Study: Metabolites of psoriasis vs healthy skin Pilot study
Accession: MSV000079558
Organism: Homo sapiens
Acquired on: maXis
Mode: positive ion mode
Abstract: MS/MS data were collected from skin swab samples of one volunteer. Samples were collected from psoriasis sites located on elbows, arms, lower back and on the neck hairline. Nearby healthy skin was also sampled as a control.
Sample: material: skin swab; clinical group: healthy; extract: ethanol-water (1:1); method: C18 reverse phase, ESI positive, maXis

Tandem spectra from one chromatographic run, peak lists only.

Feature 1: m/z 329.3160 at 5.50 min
strong (>30%): 329.318 311.251 300.191 269.265 268.265 257.254 217.051 186.081 125.023 109.098 91.049 85.064
medium (5-30%): 313.929 299.076 295.132 277.220 255.243 237.222 229.065 203.053 191.181 173.117 169.125 155.111 141.088 134.104 121.097 107.079

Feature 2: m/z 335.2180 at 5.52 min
strong (>30%): 335.218 333.207 307.144 299.252 298.135 290.174 259.097 252.174 217.083 213.121 179.065 152.142 151.096 123.116 97.097
medium (5-30%): 319.327 317.129 316.195 281.246 263.118 245.162 221.100 217.104 166.137 162.932 147.118 141.095 131.876

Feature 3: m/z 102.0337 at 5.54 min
strong (>30%): 97.029 88.022 84.954 79.017

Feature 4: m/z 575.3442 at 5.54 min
strong (>30%): 573.328 570.397 558.340 557.325 541.309 540.416 523.326 518.375 398.222 387.218 385.183 369.224 355.211 293.216 257.247 254.148 245.141 239.179 227.126 226.123 211.129 201.126 189.109 171.105 161.100 157.083 147.113 93.071

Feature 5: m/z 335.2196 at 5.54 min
strong (>30%): 335.223 281.246
medium (5-30%): 333.198 315.139 314.123 300.260 299.300 299.264 284.124 279.216 275.168 269.079 264.045 225.156 219.215 179.073 176.069 165.126 155.103 154.198 147.118 140.062 127.072 109.100 109.032 95.086 93.071 91.053

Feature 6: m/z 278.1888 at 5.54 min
strong (>30%): 278.185 243.177 233.157 218.112 213.011 179.065 161.097 99.046
medium (5-30%): 265.073 233.130 205.106 204.094 161.127 155.081

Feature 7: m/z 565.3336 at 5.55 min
strong (>30%): 565.331 563.352 547.362 531.359 441.746 398.162 392.207 387.219 383.278 348.368 344.332 338.199 338.126 337.092 333.169 326.159 324.077 277.051 251.124 231.116 229.141 227.131 225.051 216.129 187.113 173.114 162.108 161.097

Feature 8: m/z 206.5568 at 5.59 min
strong (>30%): 204.054 195.055 179.007 179.001 105.033
medium (5-30%): 197.014 183.975 160.997 106.032 105.134 95.047

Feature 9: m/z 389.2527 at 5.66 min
strong (>30%): 371.245 253.145 245.140 228.136 227.128 201.147 200.872 192.975 175.113 172.104 153.087 135.119 126.099 103.074 97.105
medium (5-30%): 387.270 358.665 334.255 319.186 263.199 255.932 195.177 171.101 165.086 141.090 135.080 127.115 125.099

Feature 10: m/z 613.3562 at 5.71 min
strong (>30%): 610.362 575.321 562.331 561.368 558.674 469.163 444.177 441.303 392.281 355.240 341.203 338.282 327.097 267.165 253.144 251.171 245.134 239.093 227.129 205.121 189.095 181.127 165.129 151.074 133.100 128.068 125.100 107.087

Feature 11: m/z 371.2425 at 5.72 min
strong (>30%): 371.242
medium (5-30%): 350.687 350.193 317.260 309.066 291.194 288.244 268.264 255.229 252.139 245.131 241.178 227.125 203.181 200.064 189.111 181.168 172.106 153.092 145.051 141.022 127.113 127.078 125.098 111.080 97.100 95.080 85.108

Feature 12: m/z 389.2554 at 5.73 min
strong (>30%): 371.242 227.126 201.148
medium (5-30%): 372.293 372.249 370.276 367.191 353.259 333.154 306.148 301.684 283.160 246.141 245.139 231.058 227.158 202.149 189.161 189.117 171.099 166.124 153.092 135.080 125.094 109.103 98.107 97.100 95.043

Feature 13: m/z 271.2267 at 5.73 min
strong (>30%): 254.199 252.016 251.203 240.234 235.208 225.087 217.196 211.201 199.039 187.097 106.069 98.067
medium (5-30%): 271.229 79.938

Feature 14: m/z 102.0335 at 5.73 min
strong (>30%): 97.029 92.048 88.024 79.018

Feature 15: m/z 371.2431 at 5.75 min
strong (>30%): 371.242 255.236 171.097 125.095
medium (5-30%): 369.248 354.188 351.167 349.199 339.205 319.231 317.136 309.217 304.293 266.110 263.083 227.162 227.137 217.141 199.137 199.070 174.075 163.112 153.092 135.082 113.094 110.108 98.975 81.067

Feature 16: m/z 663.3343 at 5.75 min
strong (>30%): 663.339
medium (5-30%): 661.352 612.337 594.373 583.289 536.347 535.339 481.340 475.230 440.272 439.230 415.803 403.240 336.224 315.096 313.116 259.215 250.111 249.111 246.124 241.150 234.099 227.128 211.150 185.060 167.107 159.120 109.063

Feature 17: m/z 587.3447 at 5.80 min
strong (>30%): 585.373 569.328 551.328 397.213 382.298 333.209 245.139 221.150 171.098 135.082
medium (5-30%): 584.348 584.290 571.343 552.339 531.350 459.286 437.258 385.254 379.266 357.195 348.105 337.019 261.178 191.146 191.104 186.144 157.088 125.095

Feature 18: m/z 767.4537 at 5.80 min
strong (>30%): 767.453 765.477 765.443 765.406 764.537 733.882 713.449 625.309 580.340 566.374 509.357 495.297 427.165 395.209 365.246 359.181 329.189 305.172 293.192 285.238 269.069 266.146 207.986 206.128 203.019 197.953 184.066 167.071

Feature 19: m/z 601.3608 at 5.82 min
strong (>30%): 601.365 597.456 590.836 570.336 550.333 511.802 489.355 416.235 397.234 393.227 373.191 334.248 307.162 277.184 256.037 253.141 252.898 231.180 228.135 227.128 225.120 205.081 203.127 189.134 189.108 153.094 137.135 125.103

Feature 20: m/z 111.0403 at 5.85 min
strong (>30%): 106.035 99.012 88.021 87.006
medium (5-30%): 106.147 98.900 92.878

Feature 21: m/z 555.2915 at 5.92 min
strong (>30%): 553.351 536.352 522.321 521.338 402.282 370.309 369.257 363.227 356.128 352.245 346.019 323.243 314.282 313.273 311.202 301.177 278.921 259.157 227.124 225.072 195.102 187.080 179.105 171.109 149.107 143.114 123.112 99.044

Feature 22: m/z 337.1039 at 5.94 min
strong (>30%): 337.104 308.183 299.111 293.216 184.172 141.091 123.084
medium (5-30%): 335.222 335.189 328.184 324.675 320.294 319.232 308.302 273.177 263.241 211.068 185.174 174.065 152.073 139.109

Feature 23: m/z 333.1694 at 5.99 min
strong (>30%): 331.313 331.263 331.189 331.154 314.187 313.176 307.231 290.174 277.256 253.264 253.214 253.141 245.065 241.061 235.177 234.163 228.068 220.169 203.064 195.121 178.975 177.025 167.107 150.067 149.061 123.079 113.094 107.067

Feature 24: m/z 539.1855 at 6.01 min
strong (>30%): 539.187 537.328
medium (5-30%): 536.338 505.408 485.322 475.279 407.286 397.222 385.257 369.166 351.249 328.266 287.114 285.211 280.230 278.005 259.218 247.142 245.143 238.951 218.156 204.114 197.142 174.102 145.104 137.067 99.080 98.067

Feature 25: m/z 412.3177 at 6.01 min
strong (>30%): 412.321
medium (5-30%): 397.310 397.252 389.190 388.166 379.148 367.220 365.120 340.183 320.259 283.156 276.083 272.179 257.088 232.178 227.168 224.947 193.110 184.074 179.145 177.125 163.124 157.829 139.081 137.128 121.102 95.084 91.053

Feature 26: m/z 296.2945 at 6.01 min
strong (>30%): 296.297 279.203 155.150 149.131 119.084 111.115
medium (5-30%): 278.227 277.246 274.094 266.996 264.277 263.151 255.220 251.089 249.215 248.046 243.155 192.103 189.120 177.163 175.147 151.155 149.058 147.118 135.117 123.114
weak (<5%): 179.012

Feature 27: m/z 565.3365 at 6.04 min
strong (>30%): 529.326 527.325 494.266 493.350 459.350 439.218 425.322 417.731 379.117 376.262 351.179 351.153 323.855 321.192 293.213 268.134 221.150 213.116 205.152 189.123 187.135 187.102 181.122 139.114 135.084 112.098 99.042 95.045

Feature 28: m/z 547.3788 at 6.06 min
strong (>30%): 545.363 513.336 512.292 479.384 449.317 414.276 400.240 369.225 360.282 343.060 338.232 337.231 326.195 306.173 304.207 293.131 279.233 277.108 261.146 249.172 213.115 211.114 181.120 169.099 167.104 161.097 157.083 125.101

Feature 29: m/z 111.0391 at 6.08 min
strong (>30%): 109.040
medium (5-30%): 99.013

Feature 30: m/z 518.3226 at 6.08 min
strong (>30%): 518.318 516.277 515.184 508.022 507.515 503.292 472.316 459.246 393.314 319.125 292.159 274.183 225.084 183.102 179.188 149.094 135.118 110.070 105.073
medium (5-30%): 467.348 377.231 366.177 365.261 357.240 315.209 239.154 213.125 143.071

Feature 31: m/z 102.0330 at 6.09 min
strong (>30%): 97.027 89.025 88.021 79.020
medium (5-30%): 87.909

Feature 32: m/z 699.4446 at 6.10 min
strong (>30%): 699.445 697.443 455.332 109.063
medium (5-30%): 694.744 664.398 612.387 597.314 550.719 549.209 544.843 423.246 405.278 358.240 357.303 351.190 346.334 309.273 295.198 267.154 266.253 211.126 183.102 165.096 163.147 159.119 155.140 111.086

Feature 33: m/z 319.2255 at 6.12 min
strong (>30%): 319.227 317.322 317.295 302.223 301.212 299.316 298.262 282.314 243.074 197.134 183.142 166.091 151.114 108.089 106.086 95.084
medium (5-30%): 311.128 300.815 267.269 262.162 75.084

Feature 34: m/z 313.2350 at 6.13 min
strong (>30%): 313.237 111.086
medium (5-30%): 311.258 303.694 297.171 295.235 293.220 289.179 280.317 280.237 279.239 277.253 277.220 275.198 258.134 257.072 253.195 245.068 234.063 221.127 193.190 172.101 164.147 149.126 147.118 139.076 107.050 95.084

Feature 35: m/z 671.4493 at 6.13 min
strong (>30%): 671.450 669.373 668.920 668.408 660.800 656.413 654.408 550.309 465.351 419.362 372.347 367.262 339.187 334.153 307.140 278.181 265.109 261.104 230.156 225.152 223.147 203.178 185.117 165.124 163.107 163.079 135.114 134.090

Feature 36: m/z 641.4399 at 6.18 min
strong (>30%): 641.438 632.827 624.437 623.432 605.411 585.335 496.315 495.309 468.314 467.330 435.328 417.314 406.704 296.216 281.182 281.149 261.187 227.126 211.129 189.112 175.110 173.138 155.146 153.090 151.145 140.077 125.060 121.117

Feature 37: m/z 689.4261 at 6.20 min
strong (>30%): 689.434 668.484 667.388 654.408 651.304 633.384 623.376 535.316 483.315 465.303 443.269 429.263 425.265 413.714 413.277 393.321 375.214 323.275 293.138 283.176 232.135 209.158 189.133 189.114 161.132 129.087 117.073 114.102

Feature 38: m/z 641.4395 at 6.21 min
strong (>30%): 641.447 625.450 623.433 605.421 436.325 137.132 95.084
medium (5-30%): 624.439 607.435 606.417 589.648 495.309 493.365 453.268 334.331 329.247 305.185 296.178 281.192 275.195 269.152 255.176 237.184 229.157 221.116 159.125 147.119 99.084

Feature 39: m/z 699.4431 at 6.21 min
strong (>30%): 699.442
medium (5-30%): 697.502 697.422 637.367 614.149 605.989 513.281 511.341 509.250 497.178 492.332 491.084 477.306 476.741 455.268 410.224 397.480 367.140 339.227 310.154 295.190 269.095 265.125 207.144 205.132 199.140 189.128 137.131

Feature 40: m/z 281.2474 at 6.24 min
strong (>30%): 281.250 263.229 263.202 245.230 245.159 244.219 228.107 224.170 210.107 199.171 195.071 193.154 188.153 183.142 182.164 179.177 173.133 165.130 153.090 141.123 139.151 134.054 126.977 125.133 121.100 99.078 97.099 91.057

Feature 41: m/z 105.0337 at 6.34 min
strong (>30%): 105.034
medium (5-30%): 105.064 104.042

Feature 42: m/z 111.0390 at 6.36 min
strong (>30%): 107.862 103.057 99.529 99.013 98.514 90.528
medium (5-30%): 99.557 98.613

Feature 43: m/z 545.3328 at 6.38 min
strong (>30%): 527.321 509.349 508.385 401.214 383.205 371.234 357.230 340.209 339.209 293.141 289.683 245.135 243.152 227.128 219.174 218.151 213.117 189.113 188.153 177.115 177.071 175.095 145.095 144.105 133.086 127.112 117.095 87.048

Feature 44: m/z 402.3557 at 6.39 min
strong (>30%): 402.356 400.283 394.190 382.286 382.166 368.296 362.084 346.245 337.212 316.156 315.185 308.148 302.224 299.066 289.135 284.266 283.265 282.314 275.274 240.148 198.098 193.121 167.110 153.161 149.131 136.075 85.033
medium (5-30%): 200.129

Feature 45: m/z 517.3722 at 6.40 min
strong (>30%): 507.659 500.372 499.365 483.323 481.350 469.292 445.934 444.026 415.422 374.240 311.250 291.234 249.115 245.258 245.142 243.154 228.133 227.125 186.108 165.098 153.055 146.090 144.079 133.085 125.095 102.068 100.933 88.877

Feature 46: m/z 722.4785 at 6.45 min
strong (>30%): 722.481 221.135
medium (5-30%): 719.435 716.455 714.457 695.452 615.397 469.340 403.220 361.230 345.236 338.174 248.214 247.210 243.109 229.150 192.043 185.101 178.120 177.111 165.084 151.119 144.076 133.085 107.098 93.073 89.059 80.054

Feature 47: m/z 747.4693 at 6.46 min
strong (>30%): 747.474 745.483 745.002 744.516 744.484 729.451 524.258 485.383 483.367 453.231 408.298 270.153 241.111 135.112 133.088 131.069 95.084 89.061
medium (5-30%): 738.964 715.527 563.228 545.851 437.345 382.224 380.299 330.226 221.144 212.118

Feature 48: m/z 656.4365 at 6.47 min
strong (>30%): 656.437 647.932 639.423 561.400 291.236
medium (5-30%): 650.907 648.930 648.427 562.394 497.298 433.318 338.195 282.191 277.197 267.188 247.208 238.175 204.157 204.103 203.141 187.154 177.142 177.117 165.088 146.093 133.089 89.058 86.883

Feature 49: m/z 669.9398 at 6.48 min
strong (>30%): 668.418 667.414 667.371 653.383 636.352 606.856 485.315 467.253 448.331 427.178 415.244 383.259 371.151 367.190 365.258 337.213 304.162 285.335 273.167 263.168 247.200 240.185 240.111 177.089 171.080 153.092 150.099 133.070

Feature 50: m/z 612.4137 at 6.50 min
strong (>30%): 612.416 610.413 606.876 606.385 604.406 603.895 579.389 549.385 533.363 526.353 496.363 390.319 375.260 327.216 285.325 284.331 272.153 250.161 247.203 229.189 228.281 227.205 223.114 205.129 177.109 133.085 90.064 89.059

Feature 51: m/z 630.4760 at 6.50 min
strong (>30%): 630.481 471.361 424.257 333.212 291.233 277.164 209.114 167.086 125.098 102.066
medium (5-30%): 598.257 597.570 559.303 437.370 391.254 280.184 239.142 237.148 227.179 209.140 207.035 179.140 163.119 162.121 161.127 133.083 124.080 89.063
